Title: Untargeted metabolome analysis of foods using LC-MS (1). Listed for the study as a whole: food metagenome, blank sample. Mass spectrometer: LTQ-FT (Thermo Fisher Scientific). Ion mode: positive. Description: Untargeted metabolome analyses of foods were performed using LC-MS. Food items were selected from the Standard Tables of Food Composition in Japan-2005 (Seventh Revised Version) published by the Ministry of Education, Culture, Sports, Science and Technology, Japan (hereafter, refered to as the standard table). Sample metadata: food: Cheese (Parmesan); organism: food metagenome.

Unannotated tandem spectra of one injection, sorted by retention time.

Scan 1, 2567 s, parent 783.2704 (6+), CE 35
506.9291 | 15 / 549.8877 | 35 / 573.5131 | 12 / 582.9759 | 68 / 620.6489 | 56 / 647.2048 | 79 / 650.6381 | 31 / 658.6508 | 18 / 724.0447 | 14 / 749.0468 | 17 /
766.4632 | 13 / 817.3900 | 70 / 824.3809 | 16 / 847.5356 | 34 / 851.9728 | 100 / 853.1788 | 12 / 865.3006 | 15 / 867.3304 | 21 / 902.3366 | 35 / 908.7338 | 12 /
916.2828 | 53 / 946.6260 | 79 / 965.3685 | 48 / 978.5476 | 15 / 984.0556 | 55 / 984.7557 | 35 / 987.9551 | 11 / 998.3079 | 34 / 1017.4091 | 38 / 1022.1452 | 27 /
1060.6239 | 23 / 1135.2773 | 27 / 1911.5800 | 13 / 1965.8795 | 18 / 1977.2493 | 42 / 1982.7312 | 20

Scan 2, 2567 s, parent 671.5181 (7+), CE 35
545.2287 | 27 / 549.8351 | 18 / 550.4595 | 10 / 568.8710 | 9 / 579.4391 | 11 / 583.0275 | 28 / 599.4954 | 25 / 613.6391 | 46 / 620.7255 | 12 / 650.6786 | 16 /
687.2999 | 9 / 695.2020 | 15 / 717.3216 | 10 / 724.2496 | 15 / 744.6351 | 8 / 748.9637 | 23 / 766.9214 | 15 / 817.2725 | 100 / 818.2010 | 13 / 852.7516 | 16 /
865.4953 | 11 / 867.2377 | 9 / 902.2615 | 16 / 908.5706 | 9 / 916.3710 | 21 / 946.4880 | 21 / 947.2482 | 12 / 965.5230 | 21 / 984.2515 | 22 / 1860.2628 | 10 /
1911.5500 | 12 / 1916.3069 | 7 / 1960.3596 | 35 / 1963.2616 | 9 / 1973.7302 | 13 / 1982.5417 | 7

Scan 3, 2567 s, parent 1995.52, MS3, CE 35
1892.9556 | 13 / 1899.8027 | 12 / 1901.0042 | 34 / 1902.7517 | 13 / 1913.4597 | 18 / 1914.7400 | 12 / 1915.4419 | 14 / 1919.0203 | 12 / 1924.6287 | 15 / 1928.2625 | 34 /
1935.9290 | 35 / 1937.8125 | 100 / 1943.7654 | 17 / 1944.8115 | 71 / 1950.7898 | 29 / 1952.6565 | 19 / 1955.6577 | 34 / 1961.8286 | 12 / 1962.4858 | 26 / 1964.8870 | 57 /
1969.2983 | 14 / 1970.9104 | 34 / 1972.2290 | 19 / 1974.3157 | 28 / 1975.0264 | 22 / 1976.1807 | 45 / 1977.0742 | 35 / 1978.5752 | 27 / 1981.1550 | 50 / 1982.1521 | 56 /
1983.2395 | 97 / 1984.8206 | 57 / 1985.6951 | 62 / 1989.4480 | 13 / 1990.2795 | 14 / 1992.8831 | 15

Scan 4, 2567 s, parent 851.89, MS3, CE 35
273.1385 | 21 / 450.1957 | 24 / 454.6152 | 37 / 474.7348 | 26 / 504.0818 | 12 / 542.5850 | 52 / 550.2294 | 15 / 554.1292 | 24 / 567.3874 | 21 / 629.8277 | 50 /
638.5355 | 24 / 641.0093 | 14 / 654.4623 | 44 / 677.4636 | 28 / 695.0630 | 38 / 695.8438 | 39 / 731.5897 | 22 / 740.4807 | 24 / 744.6102 | 27 / 748.4330 | 19 /
752.0228 | 22 / 760.0613 | 19 / 775.5217 | 13 / 777.7352 | 26 / 779.5944 | 23 / 786.9545 | 100 / 787.7300 | 18 / 800.7469 | 26 / 816.9096 | 64 / 817.6910 | 67 /
823.8550 | 23 / 830.3249 | 55 / 833.1049 | 17 / 838.5609 | 19 / 842.1130 | 58 / 843.2397 | 72

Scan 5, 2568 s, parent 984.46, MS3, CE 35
324.2633 | 7 / 326.0762 | 15 / 338.8324 | 7 / 375.4033 | 11 / 417.5827 | 9 / 449.7360 | 29 / 474.6526 | 8 / 524.5081 | 9 / 545.1318 | 7 / 601.2919 | 16 /
602.9282 | 14 / 616.6245 | 6 / 630.1175 | 8 / 641.4526 | 9 / 650.5155 | 16 / 658.8495 | 42 / 659.9586 | 12 / 665.0825 | 10 / 686.5222 | 16 / 689.3969 | 7 /
693.0319 | 19 / 695.2390 | 100 / 761.0946 | 11 / 768.2560 | 9 / 785.5626 | 7 / 818.2017 | 33 / 821.9152 | 11 / 853.0382 | 24 / 853.9246 | 12 / 898.0496 | 12 /
917.1385 | 7 / 940.5284 | 6 / 946.2068 | 7 / 960.9666 | 12 / 969.3208 | 9 / 973.7738 | 5

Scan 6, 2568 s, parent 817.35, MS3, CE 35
245.1073 | 7 / 327.3356 | 3 / 358.3842 | 3 / 444.2483 | 2 / 471.5184 | 4 / 473.5278 | 2 / 542.1984 | 6 / 570.4573 | 3 / 581.9116 | 4 / 582.6743 | 3 /
585.6586 | 3 / 602.5350 | 7 / 620.1575 | 8 / 622.0599 | 6 / 672.3676 | 5 / 678.4807 | 3 / 686.7589 | 17 / 687.4418 | 4 / 695.2211 | 100 / 696.0264 | 14 /
699.4108 | 3 / 712.3494 | 5 / 731.4575 | 3 / 737.7408 | 2 / 742.4936 | 9 / 751.4354 | 22 / 752.1204 | 2 / 761.0492 | 5 / 799.3084 | 9 / 803.7649 | 4 /
808.6742 | 14

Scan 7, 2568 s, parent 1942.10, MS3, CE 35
1677.9531 | 5 / 1813.9968 | 11 / 1828.8633 | 6 / 1835.0488 | 4 / 1840.8838 | 4 / 1844.4941 | 7 / 1848.5723 | 23 / 1854.8958 | 8 / 1861.4497 | 7 / 1864.4885 | 11 /
1873.6133 | 8 / 1876.3782 | 22 / 1885.9836 | 50 / 1889.5720 | 5 / 1891.6123 | 4 / 1894.0220 | 7 / 1897.0955 | 46 / 1899.5837 | 10 / 1901.8025 | 5 / 1906.3608 | 11 /
1908.3945 | 6 / 1909.6082 | 34 / 1913.8728 | 100 / 1915.3213 | 4 / 1918.1455 | 62 / 1919.0486 | 20 / 1921.0085 | 4 / 1922.6316 | 11 / 1924.7805 | 14 / 1925.7375 | 11 /
1927.4119 | 7 / 1928.3997 | 15 / 1933.1946 | 6 / 1938.1863 | 5 / 1938.9670 | 9 / 1940.1487 | 26

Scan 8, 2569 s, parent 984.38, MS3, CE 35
375.3813 | 16 / 388.3823 | 13 / 518.4910 | 21 / 544.2375 | 27 / 602.5141 | 41 / 620.8278 | 25 / 656.2328 | 17 / 659.5172 | 30 / 663.0645 | 21 / 666.2482 | 27 /
695.0160 | 100 / 696.0455 | 45 / 708.7542 | 16 / 713.4943 | 29 / 723.7285 | 38 / 751.3923 | 14 / 752.1238 | 32 / 769.5964 | 33 / 770.3706 | 15 / 785.2832 | 27 /
816.8983 | 65 / 818.0355 | 41 / 853.4083 | 42 / 854.9570 | 21 / 859.1228 | 35 / 865.9271 | 59 / 881.4930 | 41 / 895.1500 | 31 / 915.7208 | 35 / 917.8091 | 35 /
933.5472 | 27 / 934.3748 | 17 / 935.7188 | 34 / 940.6359 | 12 / 941.2803 | 66 / 945.1051 | 36

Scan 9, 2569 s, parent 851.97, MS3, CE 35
355.6067 | 12 / 435.1738 | 5 / 454.3796 | 17 / 542.3864 | 10 / 553.2253 | 9 / 554.8846 | 9 / 567.7296 | 9 / 599.4935 | 5 / 611.5554 | 16 / 620.5313 | 24 /
629.5486 | 32 / 636.5149 | 10 / 638.8693 | 7 / 642.5812 | 13 / 655.1516 | 11 / 677.1437 | 8 / 695.0991 | 53 / 703.3443 | 14 / 714.5992 | 18 / 717.4967 | 7 /
729.4121 | 40 / 731.5057 | 14 / 732.6485 | 15 / 751.8764 | 4 / 760.4040 | 16 / 774.3681 | 10 / 778.1685 | 50 / 787.3646 | 14 / 789.7903 | 19 / 794.7626 | 7 /
811.0509 | 11 / 817.2485 | 100 / 817.8495 | 6 / 819.4761 | 12 / 832.3613 | 14 / 832.9813 | 13

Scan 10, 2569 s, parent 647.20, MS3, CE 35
253.1808 | 5 / 254.5399 | 3 / 266.2516 | 6 / 364.4304 | 11 / 382.4376 | 3 / 400.5215 | 4 / 437.7441 | 3 / 452.9392 | 3 / 458.2075 | 5 / 478.6276 | 6 /
480.0629 | 4 / 502.3824 | 7 / 519.4879 | 30 / 520.6407 | 6 / 547.4893 | 12 / 548.7122 | 4 / 551.5132 | 6 / 561.9320 | 6 / 564.3940 | 10 / 565.3878 | 10 /
568.9714 | 2 / 582.9664 | 12 / 591.5647 | 4 / 599.0560 | 11 / 612.1962 | 5 / 616.2509 | 5 / 617.6728 | 3 / 620.6367 | 14 / 625.0674 | 4 / 629.3658 | 23 /
630.3530 | 6 / 633.0064 | 4 / 638.3383 | 100 / 638.9647 | 17

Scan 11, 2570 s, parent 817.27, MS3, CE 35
325.2137 | 2 / 326.1070 | 2 / 343.1931 | 3 / 474.0550 | 4 / 530.5450 | 4 / 562.8304 | 3 / 564.9586 | 4 / 570.2504 | 9 / 581.8594 | 5 / 600.4490 | 2 /
602.6971 | 2 / 629.8943 | 31 / 630.5138 | 4 / 638.5719 | 4 / 658.5750 | 2 / 672.5030 | 4 / 677.1332 | 7 / 686.3876 | 15 / 687.1360 | 12 / 687.9891 | 3 /
695.1098 | 100 / 695.7300 | 22 / 699.4305 | 2 / 714.4622 | 3 / 731.4732 | 7 / 734.6363 | 2 / 742.4399 | 4 / 743.6846 | 10 / 751.5984 | 30 / 752.5366 | 6 /
760.5632 | 10 / 769.6053 | 5 / 774.5602 | 11 / 793.8702 | 2 / 800.1960 | 5 / 808.8084 | 8

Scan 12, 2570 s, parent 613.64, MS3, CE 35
295.2847 | 3 / 520.8779 | 2 / 546.4139 | 3 / 550.0741 | 22 / 573.8011 | 9 / 575.7692 | 2 / 579.4755 | 7 / 583.1135 | 7 / 599.4797 | 100 / 601.0571 | 4 /
602.8394 | 6

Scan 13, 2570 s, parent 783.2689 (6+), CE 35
431.8862 | 13 / 549.9299 | 34 / 573.6242 | 16 / 583.0998 | 72 / 620.7839 | 63 / 647.3798 | 82 / 650.6252 | 27 / 651.2473 | 13 / 658.9120 | 14 / 701.7558 | 19 /
717.2868 | 13 / 748.8637 | 20 / 766.6642 | 25 / 817.1953 | 74 / 818.0837 | 14 / 824.2822 | 19 / 851.9090 | 100 / 852.7436 | 40 / 865.4887 | 17 / 867.1672 | 17 /
873.9205 | 22 / 902.2988 | 35 / 916.3685 | 46 / 946.6362 | 73 / 965.3860 | 38 / 984.3162 | 87 / 998.3444 | 35 / 1017.4687 | 27 / 1054.6267 | 16 / 1060.2710 | 24 /
1135.7551 | 19 / 1880.4279 | 22 / 1953.8060 | 18 / 1963.3235 | 18 / 1987.9347 | 18 / 1991.8743 | 30

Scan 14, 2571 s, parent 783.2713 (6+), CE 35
507.0557 | 12 / 550.1181 | 27 / 583.1790 | 81 / 620.8022 | 55 / 646.9749 | 55 / 647.6081 | 30 / 650.7258 | 24 / 701.8149 | 12 / 724.3215 | 12 / 749.1440 | 24 /
766.8491 | 13 / 817.1536 | 56 / 818.0818 | 15 / 847.8185 | 22 / 852.0797 | 100 / 853.3809 | 13 / 865.4968 | 18 / 867.3566 | 11 / 902.3898 | 38 / 908.6487 | 17 /
916.3440 | 46 / 946.4794 | 56 / 947.1959 | 33 / 965.3554 | 42 / 983.8589 | 18 / 984.6505 | 75 / 998.2242 | 15 / 1017.6208 | 23 / 1022.0904 | 17 / 1060.3538 | 22 /
1135.3356 | 14 / 1922.7507 | 25 / 1966.2592 | 12 / 1986.0729 | 47 / 1992.4664 | 24 / 1997.7034 | 24

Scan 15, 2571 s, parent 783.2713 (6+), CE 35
549.9796 | 33 / 583.0143 | 67 / 620.7254 | 50 / 647.1518 | 84 / 650.6335 | 31 / 695.0169 | 12 / 749.2867 | 14 / 766.7036 | 25 / 817.0499 | 33 / 817.6899 | 35 /
851.8616 | 100 / 852.8597 | 28 / 865.2470 | 17 / 867.2115 | 19 / 873.7449 | 17 / 902.2805 | 24 / 908.4759 | 11 / 916.3208 | 32 / 946.2503 | 27 / 946.8520 | 58 /
965.1828 | 40 / 984.2752 | 96 / 998.4795 | 23 / 1017.2663 | 26 / 1021.8325 | 13 / 1022.4777 | 13 / 1060.1937 | 22 / 1135.4907 | 20 / 1955.2238 | 31 / 1963.9934 | 18 /
1968.7782 | 49 / 1973.8201 | 27 / 1983.2416 | 12 / 1987.0453 | 19 / 1994.4698 | 48 / 1995.8722 | 69

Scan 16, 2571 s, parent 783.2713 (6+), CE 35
506.9574 | 20 / 549.9157 | 33 / 582.9706 | 62 / 620.8137 | 82 / 647.2493 | 73 / 650.8290 | 39 / 724.2901 | 15 / 749.0460 | 22 / 817.0066 | 39 / 817.6699 | 45 /
847.5020 | 24 / 852.1068 | 100 / 853.2787 | 25 / 867.0917 | 17 / 902.3127 | 21 / 916.1592 | 36 / 916.9246 | 17 / 946.6675 | 83 / 947.4659 | 20 / 965.3185 | 35 /
978.5958 | 15 / 984.1144 | 39 / 984.8395 | 57 / 998.5402 | 31 / 1017.1727 | 25 / 1022.0405 | 15 / 1060.2084 | 17 / 1060.9679 | 22 / 1135.6650 | 23 / 1965.9098 | 27 /
1978.6150 | 16 / 1979.4384 | 38 / 1988.0206 | 31 / 1996.4774 | 16 / 1997.4495 | 46 / 1998.7594 | 23

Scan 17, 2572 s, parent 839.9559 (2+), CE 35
244.1831 | 7 / 331.1338 | 2 / 530.3969 | 5 / 592.2693 | 3 / 620.3827 | 6 / 643.5120 | 3 / 652.4619 | 53 / 695.4415 | 2 / 733.9847 | 38 / 758.1396 | 2 /
766.9491 | 5 / 887.7700 | 2 / 984.5457 | 4 / 1059.5979 | 26 / 1060.7885 | 11 / 1206.7056 | 4 / 1223.6876 | 6 / 1303.6692 | 18 / 1418.7703 | 2 / 1435.7908 | 100 /
1436.7806 | 11

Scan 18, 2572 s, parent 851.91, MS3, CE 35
243.4415 | 23 / 324.0041 | 12 / 327.2319 | 13 / 343.1790 | 11 / 355.3735 | 36 / 437.4549 | 14 / 454.2495 | 27 / 467.5804 | 16 / 471.4881 | 11 / 472.4773 | 13 /
539.5257 | 16 / 582.5887 | 35 / 610.6232 | 34 / 623.5772 | 21 / 626.5364 | 32 / 658.4404 | 9 / 660.6037 | 30 / 686.5319 | 13 / 695.0776 | 54 / 702.9286 | 12 /
727.6233 | 75 / 729.4893 | 23 / 731.5017 | 8 / 752.2756 | 34 / 760.7628 | 12 / 776.1603 | 31 / 786.0650 | 9 / 787.0627 | 81 / 792.5410 | 15 / 793.4347 | 21 /
794.7332 | 36 / 806.0760 | 93 / 817.0439 | 96 / 825.7057 | 15 / 836.5244 | 38 / 838.9378 | 100

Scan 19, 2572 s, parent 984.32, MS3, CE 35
421.8766 | 18 / 446.4426 | 14 / 449.0085 | 31 / 474.2928 | 28 / 501.8648 | 25 / 568.9252 | 31 / 602.7464 | 16 / 623.9684 | 18 / 659.4190 | 14 / 664.3029 | 26 /
678.3818 | 27 / 687.9592 | 13 / 689.0389 | 12 / 695.0643 | 100 / 699.6838 | 24 / 703.3235 | 37 / 717.3029 | 13 / 720.3884 | 27 / 732.5356 | 15 / 752.0802 | 19 /
757.5455 | 14 / 774.2709 | 28 / 785.6919 | 34 / 794.1300 | 15 / 800.6423 | 45 / 808.5907 | 19 / 817.4502 | 79 / 852.5963 | 19 / 854.4202 | 18 / 859.9293 | 41 /
861.9171 | 13 / 892.1274 | 16 / 910.7114 | 25 / 916.9705 | 24 / 924.8674 | 28 / 931.5831 | 41

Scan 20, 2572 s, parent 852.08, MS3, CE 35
326.0919 | 55 / 358.9366 | 18 / 394.3212 | 14 / 485.3034 | 26 / 489.9248 | 26 / 498.8765 | 54 / 501.0063 | 20 / 504.9521 | 29 / 532.6310 | 33 / 542.3073 | 18 /
567.6933 | 18 / 570.4981 | 14 / 591.1995 | 16 / 600.2993 | 25 / 602.6838 | 15 / 611.9883 | 23 / 656.6767 | 19 / 673.5792 | 32 / 719.2001 | 28 / 722.3222 | 34 /
727.6809 | 25 / 731.3465 | 14 / 768.8231 | 59 / 775.3680 | 23 / 778.7022 | 36 / 784.9786 | 52 / 785.7653 | 16 / 786.7964 | 50 / 811.8498 | 24 / 812.8874 | 23 /
816.9951 | 100 / 817.9153 | 62 / 823.3788 | 83 / 827.5706 | 72 / 838.8383 | 39 / 843.3519 | 45

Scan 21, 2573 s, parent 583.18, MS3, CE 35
198.3291 | 5 / 355.3460 | 6 / 454.6947 | 4 / 501.2592 | 10 / 518.9083 | 6 / 520.3093 | 9 / 538.7906 | 3 / 544.0643 | 9 / 544.9448 | 64 / 548.1581 | 3 /
550.4487 | 6 / 555.2194 | 2 / 563.1048 | 15 / 567.4614 | 49 / 571.2601 | 86 / 571.9604 | 15 / 573.7314 | 100

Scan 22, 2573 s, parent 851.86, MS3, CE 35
326.2406 | 48 / 327.1566 | 34 / 373.3523 | 18 / 441.4490 | 54 / 524.6971 | 21 / 531.0038 | 18 / 561.9174 | 35 / 629.4732 | 66 / 638.1218 | 58 / 650.3341 | 22 /
677.5739 | 28 / 680.0934 | 51 / 693.4955 | 88 / 694.9883 | 48 / 696.1797 | 27 / 703.0431 | 40 / 713.5906 | 23 / 718.9907 | 39 / 731.6021 | 40 / 751.6251 | 50 /
762.7966 | 33 / 768.4709 | 100 / 787.0329 | 30 / 789.7496 | 92 / 794.4968 | 34 / 801.2327 | 22 / 813.1437 | 32 / 815.1566 | 77 / 816.9738 | 80 / 818.1741 | 52 /
823.2498 | 55 / 829.9966 | 85 / 837.5063 | 38 / 839.0952 | 23 / 840.6780 | 42 / 842.8937 | 19

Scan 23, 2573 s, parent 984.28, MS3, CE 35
294.1628 | 10 / 375.4956 | 37 / 509.8219 | 15 / 551.6303 | 31 / 553.9542 | 44 / 569.9102 | 35 / 574.3682 | 24 / 592.0881 | 35 / 607.0677 | 43 / 610.5842 | 24 /
641.4047 | 43 / 645.6481 | 34 / 658.9533 | 14 / 660.7328 | 33 / 668.4199 | 19 / 690.1289 | 11 / 694.9489 | 40 / 707.8326 | 30 / 742.4265 | 50 / 750.0884 | 29 /
787.6272 | 15 / 795.9968 | 12 / 808.8459 | 75 / 816.9432 | 100 / 821.7188 | 20 / 844.0735 | 16 / 852.8560 | 94 / 853.5303 | 48 / 886.9265 | 36 / 899.3263 | 91 /
902.6943 | 19 / 910.8872 | 20 / 916.6282 | 22 / 935.1653 | 19 / 945.2092 | 37 / 961.3967 | 20

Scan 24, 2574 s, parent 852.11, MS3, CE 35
375.3916 | 12 / 417.4065 | 23 / 426.6525 | 15 / 449.2211 | 39 / 522.3419 | 14 / 542.4310 | 12 / 550.6624 | 21 / 569.4405 | 12 / 602.6532 | 48 / 616.0463 | 36 /
629.6451 | 20 / 660.0159 | 24 / 662.3041 | 19 / 686.1898 | 49 / 691.6772 | 36 / 695.1771 | 87 / 697.5303 | 30 / 712.9370 | 67 / 722.7828 | 11 / 739.3134 | 64 /
744.7443 | 28 / 760.8078 | 72 / 768.7006 | 89 / 773.4548 | 15 / 787.1304 | 25 / 788.6893 | 18 / 790.5287 | 36 / 792.4476 | 14 / 793.4306 | 27 / 798.8280 | 74 /
799.9529 | 31 / 801.4468 | 21 / 817.2817 | 100 / 821.0833 | 33 / 822.7782 | 63 / 839.0281 | 96

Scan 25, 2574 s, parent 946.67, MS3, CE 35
280.2200 | 6 / 308.3712 | 8 / 339.2679 | 13 / 390.5824 | 14 / 425.3033 | 7 / 454.2703 | 6 / 519.8116 | 7 / 532.3936 | 41 / 559.1670 | 6 / 567.4079 | 34 /
571.4509 | 16 / 629.9879 | 49 / 641.0368 | 22 / 642.0429 | 8 / 695.1557 | 100 / 696.2781 | 23 / 719.2991 | 11 / 742.7910 | 16 / 756.9814 | 15 / 760.7721 | 32 /
770.7754 | 7 / 783.4458 | 11 / 786.3461 | 7 / 787.1761 | 29 / 811.8200 | 31 / 817.5938 | 78 / 843.6786 | 6 / 844.4350 | 66 / 852.9086 | 90 / 865.7214 | 40 /
866.5158 | 6 / 887.4454 | 12 / 896.4478 | 9 / 898.5681 | 32 / 916.3277 | 43 / 932.7457 | 19

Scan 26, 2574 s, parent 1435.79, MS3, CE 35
439.3379 | 5 / 732.6246 | 6 / 746.3255 | 6 / 788.7128 | 5 / 860.7339 | 7 / 909.4673 | 12 / 929.5269 | 6 / 947.5057 | 5 / 1010.9475 | 6 / 1028.7083 | 31 /
1032.5203 | 6 / 1060.6681 | 13 / 1071.6071 | 8 / 1094.6611 | 6 / 1145.9097 | 4 / 1173.6478 | 16 / 1174.6969 | 4 / 1175.7585 | 15 / 1191.8152 | 36 / 1223.7020 | 8 /
1256.9607 | 6 / 1272.8022 | 29 / 1281.7036 | 4 / 1304.7902 | 13 / 1319.9781 | 5 / 1321.8555 | 10 / 1322.8993 | 10 / 1336.6967 | 23 / 1338.9386 | 13 / 1374.0573 | 6 /
1388.0341 | 5 / 1389.6627 | 4 / 1390.7784 | 19 / 1407.9305 | 58 / 1417.7172 | 67 / 1418.8214 | 100

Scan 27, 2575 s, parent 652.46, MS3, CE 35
244.1388 | 17 / 245.1371 | 5 / 284.2354 | 3 / 293.9973 | 2 / 449.1199 | 5 / 457.4128 | 7 / 521.3665 | 3 / 530.4357 | 100 / 531.9904 | 2 / 565.5815 | 3 /
570.4782 | 3 / 579.4854 | 14 / 609.3143 | 5 / 643.9697 | 15

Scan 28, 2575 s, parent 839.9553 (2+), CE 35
244.0945 | 8 / 331.1339 | 3 / 592.2764 | 2 / 620.3287 | 10 / 643.8449 | 4 / 652.4346 | 56 / 653.0823 | 29 / 695.4526 | 4 / 718.4785 | 4 / 725.7189 | 3 /
734.1699 | 59 / 735.1385 | 3 / 739.6512 | 3 / 746.6208 | 2 / 767.3423 | 10 / 815.2496 | 9 / 822.3627 | 3 / 823.1580 | 2 / 984.4893 | 10 / 1042.5573 | 3 /
1059.5778 | 30 / 1060.6080 | 18 / 1061.6603 | 5 / 1223.6594 | 6 / 1224.8296 | 4 / 1303.6805 | 20 / 1304.6638 | 10 / 1417.7252 | 3 / 1418.7692 | 3 / 1435.7977 | 100 /
1436.8163 | 73 / 1437.9127 | 3

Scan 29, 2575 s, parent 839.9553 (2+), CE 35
244.1526 | 5 / 530.4717 | 5 / 620.3103 | 6 / 643.7871 | 3 / 652.4101 | 44 / 653.0703 | 4 / 695.4995 | 3 / 718.5878 | 3 / 725.0350 | 3 / 733.9605 | 36 /
758.0950 | 3 / 767.0699 | 6 / 858.9511 | 3 / 902.9217 | 3 / 910.8293 | 2 / 984.6313 | 2 / 1059.6217 | 22 / 1060.5707 | 9 / 1223.7214 | 8 / 1303.7042 | 18 /
1322.7487 | 3 / 1417.7943 | 2 / 1435.8163 | 100 / 1436.9041 | 10

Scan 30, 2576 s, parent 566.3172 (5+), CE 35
361.2398 | 5 / 376.5784 | 18 / 416.5533 | 5 / 425.9880 | 8 / 495.5812 | 16 / 529.5745 | 13 / 597.0242 | 7 / 606.3401 | 23 / 634.7184 | 5 / 641.0708 | 7 /
642.6518 | 11 / 643.6625 | 14 / 654.6279 | 8 / 660.5687 | 100 / 673.8851 | 11 / 686.8760 | 6 / 687.5456 | 5 / 692.6954 | 5 / 693.5162 | 32 / 694.4915 | 5 /
729.5213 | 6 / 731.7997 | 22 / 770.6487 | 5 / 774.8780 | 9 / 827.0772 | 5 / 857.2955 | 5 / 860.3438 | 5 / 909.2408 | 11 / 965.3339 | 5 / 966.4969 | 5 /
1942.7712 | 6 / 1954.8859 | 6 / 1956.3361 | 5 / 1967.9420 | 11 / 1978.8850 | 7 / 1985.5280 | 12

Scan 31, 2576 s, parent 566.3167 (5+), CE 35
361.3661 | 5 / 376.5989 | 10 / 377.5052 | 6 / 386.0371 | 6 / 412.0241 | 9 / 416.6989 | 6 / 425.8787 | 9 / 495.4971 | 7 / 529.5723 | 11 / 597.1003 | 8 /
606.4443 | 17 / 628.0947 | 6 / 634.7878 | 6 / 641.1520 | 15 / 642.6234 | 11 / 643.6366 | 18 / 644.4757 | 7 / 654.5410 | 8 / 660.6432 | 100 / 673.7477 | 10 /
686.9324 | 13 / 693.4233 | 37 / 729.8176 | 12 / 731.8282 | 15 / 818.2921 | 5 / 908.9000 | 15 / 909.9451 | 6 / 1901.2941 | 9 / 1907.3894 | 5 / 1935.9911 | 5 /
1957.0491 | 7 / 1959.4537 | 8 / 1968.2789 | 5 / 1972.1442 | 5 / 1973.6375 | 10 / 1984.3246 | 6

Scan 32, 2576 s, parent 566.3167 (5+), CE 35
361.3574 | 4 / 376.6876 | 7 / 377.5773 | 5 / 411.8726 | 4 / 425.7596 | 7 / 495.5349 | 17 / 529.5574 | 11 / 597.3572 | 5 / 606.3956 | 13 / 641.2457 | 11 /
642.5702 | 6 / 643.3698 | 16 / 644.3032 | 4 / 654.5870 | 6 / 660.4420 | 100 / 673.7664 | 14 / 686.9522 | 10 / 693.4525 | 34 / 729.8420 | 5 / 731.9391 | 20 /
770.6638 | 6 / 774.8973 | 8 / 827.3751 | 6 / 860.4548 | 5 / 908.8748 | 13 / 909.5937 | 5 / 965.3559 | 7 / 1935.9640 | 14 / 1937.4099 | 8 / 1973.8337 | 6 /
1978.7571 | 4 / 1984.6371 | 30 / 1990.9286 | 4 / 1993.7458 | 7 / 1996.6698 | 6 / 1999.4987 | 6

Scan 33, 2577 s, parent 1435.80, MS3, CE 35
434.3029 | 9 / 474.4180 | 11 / 502.7720 | 7 / 519.3755 | 7 / 616.5475 | 8 / 703.0792 | 15 / 746.5762 | 11 / 798.6757 | 9 / 799.6267 | 8 / 827.3622 | 7 /
903.6410 | 6 / 946.5648 | 8 / 1000.4360 | 7 / 1028.6058 | 30 / 1041.2350 | 11 / 1060.7772 | 14 / 1094.4193 | 13 / 1110.5874 | 18 / 1130.5686 | 7 / 1173.5219 | 20 /
1174.8002 | 6 / 1175.8579 | 9 / 1191.8196 | 26 / 1272.4739 | 15 / 1273.1307 | 10 / 1293.8938 | 14 / 1321.8510 | 9 / 1336.6564 | 29 / 1390.9858 | 13 / 1391.8981 | 8 /
1401.7397 | 7 / 1405.9890 | 8 / 1407.6613 | 100 / 1417.6556 | 48 / 1418.3312 | 53 / 1418.9961 | 35

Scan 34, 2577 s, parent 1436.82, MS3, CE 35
609.5417 | 14 / 798.6245 | 13 / 843.6620 | 10 / 882.5855 | 25 / 900.4266 | 12 / 903.6971 | 13 / 913.6063 | 14 / 1010.7791 | 10 / 1024.7601 | 13 / 1028.1986 | 14 /
1028.8259 | 52 / 1029.6074 | 57 / 1037.5903 | 13 / 1042.4570 | 37 / 1045.9949 | 17 / 1060.2424 | 16 / 1174.7173 | 31 / 1175.6378 | 20 / 1176.6389 | 19 / 1191.6304 | 20 /
1192.7291 | 45 / 1255.6318 | 11 / 1272.7322 | 38 / 1273.9397 | 36 / 1305.6301 | 12 / 1319.7842 | 20 / 1323.5690 | 42 / 1336.7057 | 20 / 1337.9106 | 45 / 1390.8613 | 33 /
1400.9550 | 16 / 1408.1846 | 73 / 1408.8289 | 100 / 1417.9369 | 15 / 1418.8248 | 77 / 1419.8199 | 86

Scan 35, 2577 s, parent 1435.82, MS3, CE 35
519.4207 | 6 / 664.6459 | 5 / 746.5090 | 6 / 816.6802 | 6 / 869.7020 | 5 / 909.4642 | 11 / 912.6731 | 9 / 929.7245 | 9 / 964.4807 | 9 / 1005.4778 | 7 /
1028.4863 | 26 / 1037.4772 | 5 / 1130.8074 | 5 / 1145.7456 | 10 / 1173.4696 | 17 / 1174.1987 | 5 / 1178.0918 | 9 / 1191.7614 | 51 / 1209.8458 | 6 / 1223.6268 | 7 /
1254.8644 | 6 / 1260.7599 | 8 / 1272.6821 | 23 / 1293.7213 | 8 / 1303.9443 | 11 / 1315.6877 | 9 / 1318.8715 | 7 / 1322.8168 | 9 / 1336.8623 | 26 / 1389.3170 | 11 /
1390.2531 | 11 / 1400.2228 | 6 / 1405.6302 | 5 / 1407.7000 | 100 / 1417.7479 | 61 / 1418.8223 | 92

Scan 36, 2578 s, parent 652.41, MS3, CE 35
217.0300 | 3 / 226.9856 | 8 / 244.1243 | 35 / 245.1123 | 8 / 286.1019 | 6 / 337.2217 | 2 / 371.3019 | 2 / 530.4124 | 100 / 531.3718 | 5 / 532.1237 | 6 /
547.7293 | 6 / 558.6376 | 5 / 570.5264 | 17 / 585.2703 | 3 / 596.8680 | 3 / 604.1166 | 3 / 609.5259 | 5 / 634.8391 | 3 / 643.5219 | 29 / 645.3665 | 6

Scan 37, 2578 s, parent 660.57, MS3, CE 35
240.0246 | 12 / 321.9908 | 13 / 355.1808 | 25 / 367.9811 | 17 / 373.7394 | 19 / 401.5618 | 12 / 416.2998 | 63 / 417.2548 | 23 / 441.6482 | 42 / 442.4484 | 18 /
470.0410 | 50 / 483.8820 | 25 / 507.5151 | 33 / 512.5818 | 13 / 514.4832 | 10 / 526.6082 | 100 / 529.2144 | 19 / 530.3427 | 42 / 540.7271 | 31 / 547.9880 | 11 /
549.9562 | 17 / 573.8046 | 26 / 574.6252 | 46 / 582.5311 | 15 / 583.4728 | 17 / 588.6395 | 11 / 590.8401 | 9 / 591.4688 | 24 / 596.4243 | 10 / 617.1987 | 14 /
622.9584 | 13 / 625.2200 | 9 / 642.6092 | 83 / 643.6973 | 71 / 648.7036 | 11 / 650.7512 | 15

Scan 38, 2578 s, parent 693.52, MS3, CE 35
277.0853 | 9 / 368.7597 | 6 / 374.4244 | 22 / 396.4448 | 7 / 409.2026 | 17 / 413.3117 | 4 / 416.6206 | 32 / 417.3892 | 9 / 441.5408 | 11 / 453.6979 | 14 /
469.7654 | 36 / 497.0608 | 11 / 529.5372 | 27 / 533.9522 | 5 / 604.9877 | 99 / 606.9470 | 54 / 616.4680 | 27 / 625.8973 | 16 / 628.0524 | 33 / 641.2355 | 5 /
643.4293 | 22 / 645.9151 | 26 / 647.2291 | 21 / 654.6359 | 45 / 660.7021 | 100 / 661.4738 | 11 / 681.1365 | 71

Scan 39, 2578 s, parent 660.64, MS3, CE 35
242.1467 | 23 / 243.2767 | 10 / 260.3680 | 12 / 288.4031 | 19 / 372.3166 | 18 / 377.1551 | 22 / 377.9319 | 16 / 386.8596 | 14 / 401.5099 | 27 / 416.4311 | 19 /
417.3273 | 16 / 441.8206 | 25 / 442.5164 | 24 / 470.2078 | 46 / 471.0743 | 52 / 483.9716 | 31 / 507.0800 | 31 / 526.6021 | 80 / 529.6136 | 100 / 530.6240 | 28 /
534.7877 | 13 / 558.9587 | 14 / 573.8677 | 51 / 574.5397 | 14 / 582.3705 | 11 / 591.2119 | 30 / 593.1191 | 26 / 595.2482 | 28 / 605.1183 | 20 / 614.2468 | 13 /
622.5230 | 42 / 642.5843 | 69 / 643.5885 | 30 / 646.3281 | 23 / 649.7324 | 12 / 651.7231 | 32

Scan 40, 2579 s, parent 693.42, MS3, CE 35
231.1099 | 8 / 288.2155 | 5 / 308.1104 | 11 / 342.2822 | 12 / 401.4561 | 7 / 413.5499 | 3 / 441.6937 | 25 / 464.1487 | 3 / 470.0607 | 26 / 475.9140 | 9 /
480.2944 | 6 / 511.6143 | 6 / 526.5970 | 14 / 529.4868 | 21 / 530.4001 | 16 / 541.6055 | 14 / 590.0312 | 19 / 593.6439 | 20 / 600.2768 | 39 / 607.1876 | 40 /
613.0291 | 4 / 624.5873 | 3 / 636.3402 | 15 / 642.5596 | 9 / 643.7257 | 7 / 644.8232 | 21 / 645.4938 | 15 / 654.6205 | 68 / 655.3395 | 30 / 656.7325 | 11 /
660.7242 | 100 / 663.6696 | 3 / 671.8751 | 5 / 682.0366 | 29
